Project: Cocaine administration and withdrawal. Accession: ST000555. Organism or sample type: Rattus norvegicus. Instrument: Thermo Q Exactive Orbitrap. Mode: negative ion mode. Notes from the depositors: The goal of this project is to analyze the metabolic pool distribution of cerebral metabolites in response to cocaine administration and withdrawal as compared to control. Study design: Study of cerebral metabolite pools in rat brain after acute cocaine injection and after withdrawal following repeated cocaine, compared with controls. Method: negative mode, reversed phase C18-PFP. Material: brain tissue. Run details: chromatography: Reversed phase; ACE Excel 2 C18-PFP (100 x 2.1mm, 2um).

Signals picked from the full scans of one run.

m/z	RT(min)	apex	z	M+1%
265.3	5.33	1.9e5	1	19
857.5	5.33	1.7e5	1	62
322.3	5.33	7.4e4	-	-
530.6	5.33	8.4e5	1	35
325.2	5.33	6.7e5	1	18
610.3	5.33	1.9e5	-	-
298.3	5.33	1.8e5	-	-
253.2	5.34	8.2e7	1	16
506.8	5.34	1.0e7	1	21
298.9	5.34	1.4e6	1	19
530.9	5.34	3.4e5	-	-
324.2	5.34	1.7e5	-	-
529.8	5.34	1.2e5	-	-
585.2	5.34	8.7e4	-	-
513.1	5.34	6.8e4	-	-
518.8	5.34	6.1e4	-	-
351.0	5.34	6.0e4	-	-
544.4	5.34	4.8e4	1	51
636.6	5.34	4.2e4	-	-
619.3	5.35	1.5e6	1	30
494.8	5.35	3.2e5	1	38
241.3	5.36	3.5e6	1	19
365.4	5.36	2.6e5	1	21
520.2	5.36	1.3e5	-	-
286.9	5.36	7.4e4	-	-
595.3	5.36	1.4e6	1	33
834.4	5.36	6.1e4	-	-
556.5	5.36	5.2e4	-	-
235.2	5.37	5.1e4	-	-
315.2	5.37	4.8e4	-	-
889.9	5.37	4.6e4	-	-
327.2	5.37	3.1e6	1	21
303.3	5.38	2.6e7	1	23
481.3	5.38	9.4e5	1	33
559.5	5.38	3.3e5	-	-
348.8	5.38	2.2e5	1	31
557.7	5.38	1.7e5	-	-
785.0	5.38	9.0e4	1	80
630.0	5.38	7.9e4	-	-
631.9	5.38	7.3e4	-	-
